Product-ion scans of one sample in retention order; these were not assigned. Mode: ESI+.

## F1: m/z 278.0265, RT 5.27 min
{56.9651, 999},{91.9214, 230},{231.9952, 294},{250.0051, 414}

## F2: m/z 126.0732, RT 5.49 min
{56.9650, 999},{71.9520, 104},{75.0261, 50},{84.9596, 658},{93.0366, 295},{102.9701, 165},{120.9809, 99}

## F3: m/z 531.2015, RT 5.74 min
{62.9820, 70},{91.9221, 205},{103.0390, 122},{128.9776, 45},{285.9034, 53},{333.9184, 54},{449.8151, 56},{531.2022, 999}

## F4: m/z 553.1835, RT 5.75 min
{61.9740, 44},{62.9820, 188},{77.9687, 48},{91.9227, 86},{103.9846, 48},{118.9714, 110},{123.9835, 23},{192.0661, 29},{415.0716, 28},{553.1839, 999}

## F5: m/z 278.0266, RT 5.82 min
{56.9650, 999},{91.9223, 66},{119.8459, 57},{140.1209, 65},{147.0916, 61},{231.9956, 424},{236.0723, 101},{250.0060, 397}

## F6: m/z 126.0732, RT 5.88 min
{56.9651, 999},{71.9519, 105},{75.0260, 70},{79.0211, 64},{84.9596, 743},{93.0366, 404},{102.9701, 222},{120.9807, 105}

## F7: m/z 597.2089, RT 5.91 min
{62.9819, 306},{77.9687, 112},{91.9208, 105},{91.9263, 99},{103.9846, 75},{107.0079, 67},{118.9717, 336},{191.0296, 68},{444.9164, 56},{597.2097, 999}

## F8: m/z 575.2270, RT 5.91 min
{62.9820, 184},{103.0387, 160},{116.8444, 49},{123.8877, 51},{165.9187, 45},{246.1592, 46},{254.1636, 48},{342.6656, 52},{404.3518, 50},{575.2280, 999}

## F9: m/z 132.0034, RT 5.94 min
{55.9347, 601},{56.9651, 792},{57.9350, 292},{59.9303, 149},{72.9371, 710},{90.9475, 341},{95.9073, 179},{97.0078, 999},{99.0032, 619},{122.0189, 657}

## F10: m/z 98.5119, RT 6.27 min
{55.9348, 114},{56.9650, 999},{57.9349, 102},{72.9372, 128},{90.9478, 114}

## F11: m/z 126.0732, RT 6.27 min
{56.9651, 999},{71.9520, 77},{75.0261, 90},{79.0209, 49},{84.9596, 733},{93.0366, 583},{102.9702, 186},{120.9807, 76}

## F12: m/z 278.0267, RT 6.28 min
{56.9651, 999},{92.0441, 40},{231.9949, 376},{236.0709, 62},{250.0055, 300},{255.0120, 70},{273.0208, 50}

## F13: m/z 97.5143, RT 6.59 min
{55.9346, 195},{56.9650, 999},{72.9370, 128},{90.9481, 58}

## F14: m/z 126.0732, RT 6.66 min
{56.9650, 999},{71.9519, 103},{75.0260, 90},{79.0210, 75},{84.9596, 643},{93.0366, 689},{102.9701, 188},{120.9808, 97}

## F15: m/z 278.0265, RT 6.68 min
{56.9650, 999},{73.9910, 44},{231.9955, 337},{250.0056, 395}

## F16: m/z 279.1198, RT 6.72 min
{56.9650, 911},{73.9913, 49},{81.1037, 52},{140.0614, 46},{179.8640, 44},{231.9951, 271},{247.7584, 54},{250.0061, 335},{279.1200, 999}

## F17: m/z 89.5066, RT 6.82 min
{55.9347, 523},{56.9650, 999},{57.9350, 108},{72.9372, 360},{75.1036, 51}

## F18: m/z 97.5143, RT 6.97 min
{55.9347, 225},{56.9650, 999},{72.9371, 117}

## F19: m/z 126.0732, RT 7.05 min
{56.9651, 999},{71.9519, 112},{84.9597, 618},{93.0366, 155},{102.9703, 189},{120.9807, 125}

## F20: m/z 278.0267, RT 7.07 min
{56.9650, 999},{73.9914, 59},{91.9210, 130},{122.0570, 42},{164.0342, 41},{195.7655, 45},{231.9949, 366},{236.0713, 95},{250.0054, 392},{255.0090, 53}

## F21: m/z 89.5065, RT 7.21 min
{55.9347, 463},{56.9650, 999},{57.9351, 83},{72.9371, 361}

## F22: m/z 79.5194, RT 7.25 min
{53.0026, 390},{53.9977, 42},{56.9650, 999},{72.8239, 46}

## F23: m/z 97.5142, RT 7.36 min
{55.9347, 211},{56.9650, 999},{72.9369, 130}

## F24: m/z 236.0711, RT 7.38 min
{50.9302, 54},{56.9651, 999},{73.9913, 104},{231.9942, 266}

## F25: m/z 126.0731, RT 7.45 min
{56.9650, 999},{71.9518, 105},{84.9596, 552},{93.0366, 98},{102.9701, 190},{120.9807, 143}

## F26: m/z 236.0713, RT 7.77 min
{51.0233, 71},{55.9347, 240},{56.9651, 999},{119.0068, 61},{231.9961, 123},{236.0732, 70}

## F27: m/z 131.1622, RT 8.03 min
{53.0025, 131},{55.9347, 180},{57.0702, 112},{57.9350, 999},{95.0488, 159},{97.0078, 447},{115.9639, 395},{116.9717, 352},{122.0194, 167},{131.1623, 357}

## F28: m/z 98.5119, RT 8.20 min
{55.9347, 224},{56.9650, 999},{57.9351, 464},{72.9373, 90},{90.9475, 64},{91.9240, 55}

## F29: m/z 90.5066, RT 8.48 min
{55.9347, 305},{56.9651, 999},{57.9351, 850},{59.9305, 195},{72.9372, 169}

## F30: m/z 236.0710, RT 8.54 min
{55.9347, 252},{56.9650, 999},{57.9350, 92},{72.9371, 62},{73.9912, 55},{194.1842, 52},{231.9945, 284}

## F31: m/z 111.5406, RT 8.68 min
{57.9351, 999},{59.9305, 419},{67.9445, 42},{74.9374, 42}

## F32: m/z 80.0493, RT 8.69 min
{53.0026, 999},{53.9979, 102},{55.0181, 111},{56.9651, 818},{57.9353, 62},{63.9979, 110},{80.0495, 369}

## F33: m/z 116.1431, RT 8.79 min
{53.0024, 43},{57.9351, 999},{70.0652, 97},{70.0731, 41},{71.0436, 41},{74.9375, 405},{92.9481, 410},{95.0604, 43},{110.9586, 44},{116.1434, 82}

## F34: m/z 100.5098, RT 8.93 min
{55.0547, 69},{57.9350, 999},{58.0754, 46},{59.9305, 595},{72.0345, 48},{79.8802, 57}

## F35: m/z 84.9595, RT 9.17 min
{53.0025, 145},{55.7042, 55},{56.9650, 999},{68.4095, 61},{69.7273, 65},{76.4585, 58},{78.2315, 57},{78.6041, 64},{84.9596, 104}

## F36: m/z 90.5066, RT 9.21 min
{55.9347, 185},{56.9650, 563},{57.9351, 999},{59.9305, 335},{72.9372, 111}

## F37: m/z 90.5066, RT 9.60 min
{55.9347, 242},{56.9651, 539},{57.9351, 999},{59.9304, 310},{72.9370, 114}

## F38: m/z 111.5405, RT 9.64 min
{57.9351, 999},{59.9305, 539},{91.9249, 173}

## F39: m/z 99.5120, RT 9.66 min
{57.9350, 999},{59.9305, 436},{77.9586, 66},{91.9218, 333}

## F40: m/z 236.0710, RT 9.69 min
{55.9347, 277},{56.9651, 999},{57.9352, 74},{72.9373, 98},{91.9227, 68},{157.9184, 59},{213.9218, 120},{231.9954, 379},{236.0730, 201}

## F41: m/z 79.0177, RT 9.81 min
{50.1988, 50},{53.0024, 563},{53.9976, 55},{55.0182, 53},{56.9651, 999},{57.9350, 134},{63.9979, 144},{75.3756, 59},{77.2862, 57},{79.0212, 124}

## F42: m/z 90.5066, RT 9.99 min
{55.9346, 165},{56.9650, 443},{57.9350, 999},{59.9305, 321},{72.9371, 116}

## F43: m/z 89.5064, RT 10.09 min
{55.9347, 383},{56.9650, 359},{57.9350, 999},{71.9402, 41},{72.9370, 297}

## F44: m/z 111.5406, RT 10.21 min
{57.9350, 999},{59.9305, 477}

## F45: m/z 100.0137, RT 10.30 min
{54.2605, 43},{57.9350, 999},{58.5237, 57},{58.7247, 53},{59.9305, 488},{72.4779, 56},{75.7626, 57},{77.9467, 50},{91.3329, 63}

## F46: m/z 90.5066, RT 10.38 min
{55.9347, 178},{56.9651, 480},{57.9350, 999},{59.9305, 299},{72.9372, 85}

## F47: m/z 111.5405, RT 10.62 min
{57.9350, 999},{59.9304, 672}

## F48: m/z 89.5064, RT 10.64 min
{55.9346, 421},{56.9651, 405},{57.9351, 999},{71.9402, 41},{72.9370, 237}

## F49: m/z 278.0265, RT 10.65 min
{53.0408, 43},{56.9651, 999},{61.0038, 44},{73.9914, 49},{111.0892, 44},{186.8434, 44},{231.9953, 455},{236.0728, 92},{250.0055, 443}

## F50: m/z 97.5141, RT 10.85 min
{55.9348, 143},{56.9651, 999},{72.9371, 124},{90.9479, 41}

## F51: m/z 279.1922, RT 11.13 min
{56.9650, 999},{67.0543, 69},{149.0230, 105},{192.9106, 48},{231.9946, 269},{232.9982, 68},{250.0050, 238},{251.0095, 68},{252.0033, 59},{279.1928, 541}

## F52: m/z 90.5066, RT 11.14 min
{55.9346, 136},{56.9651, 330},{57.9351, 999},{59.9305, 332},{72.9371, 66}

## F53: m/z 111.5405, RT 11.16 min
{57.9351, 999},{59.9305, 465}

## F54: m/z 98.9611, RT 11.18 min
{56.9651, 418},{57.9351, 999},{69.0652, 59},{72.9371, 94},{74.9375, 58}

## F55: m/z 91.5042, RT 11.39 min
{56.9650, 279},{57.9351, 999},{59.9305, 578}

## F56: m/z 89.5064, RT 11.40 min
{55.9347, 277},{56.9650, 220},{57.9351, 999},{72.9371, 187}

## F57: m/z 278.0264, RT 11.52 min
{56.9651, 999},{73.9912, 46},{231.9947, 343},{236.0721, 70},{250.0066, 417},{255.0111, 66},{257.0914, 43}

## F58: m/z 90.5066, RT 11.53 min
{55.9347, 118},{56.9651, 262},{57.9351, 999},{59.9305, 288},{72.9372, 86}

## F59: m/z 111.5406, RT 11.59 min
{57.9350, 999},{59.9305, 508},{97.0094, 48}

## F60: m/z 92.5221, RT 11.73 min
{52.0186, 265},{59.9305, 999},{61.9280, 291},{62.9293, 56},{63.9277, 44}

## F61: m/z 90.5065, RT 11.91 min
{55.9347, 89},{56.9650, 278},{57.9350, 999},{59.9305, 332},{72.9372, 67}

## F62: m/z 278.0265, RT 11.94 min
{56.9651, 999},{231.9950, 383},{236.0710, 66},{250.0059, 410},{255.0126, 40}

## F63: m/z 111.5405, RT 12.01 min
{57.9351, 999},{59.9305, 432}

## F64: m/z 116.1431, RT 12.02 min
{57.9351, 999},{70.0652, 47},{74.9376, 350},{92.9482, 309},{116.1432, 99}

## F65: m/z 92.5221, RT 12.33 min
{52.0185, 240},{59.9305, 999},{60.9307, 43},{60.9579, 40},{61.9279, 233},{62.9292, 42}

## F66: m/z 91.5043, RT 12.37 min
{52.0185, 100},{56.9650, 217},{57.9351, 999},{59.9305, 675}

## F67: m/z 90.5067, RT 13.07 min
{55.9348, 69},{56.9650, 198},{57.9351, 999},{59.9305, 335},{72.9372, 43}

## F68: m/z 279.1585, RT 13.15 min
{53.0025, 62},{56.9651, 202},{57.0701, 499},{65.0387, 77},{67.0543, 74},{81.0698, 54},{149.0233, 999},{150.0269, 61},{172.9525, 59}

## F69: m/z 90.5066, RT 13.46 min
{55.9347, 75},{56.9650, 132},{57.9351, 999},{59.9305, 297},{72.9372, 55}

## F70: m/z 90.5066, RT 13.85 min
{55.9347, 98},{56.9650, 102},{57.9351, 999},{59.9305, 259},{72.9371, 46}

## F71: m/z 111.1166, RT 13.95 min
{55.9347, 134},{57.9351, 999},{59.9304, 364},{72.9370, 40},{74.9376, 69}

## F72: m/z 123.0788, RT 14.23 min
{50.0154, 67},{53.0389, 66},{56.9650, 999},{95.0489, 104},{112.9416, 46}

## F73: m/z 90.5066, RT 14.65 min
{55.9347, 151},{56.9651, 88},{57.9351, 999},{59.9305, 301},{72.9372, 60}

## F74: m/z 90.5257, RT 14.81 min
{55.9347, 135},{56.9650, 75},{57.9351, 999},{59.9305, 264},{72.9371, 65}

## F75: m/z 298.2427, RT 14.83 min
{57.0702, 999},{59.9307, 587},{95.0854, 577},{100.0755, 492},{242.1471, 480},{268.3083, 503},{298.2429, 935}

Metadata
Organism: Homo sapiens
Mass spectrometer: Q Exactive
Sample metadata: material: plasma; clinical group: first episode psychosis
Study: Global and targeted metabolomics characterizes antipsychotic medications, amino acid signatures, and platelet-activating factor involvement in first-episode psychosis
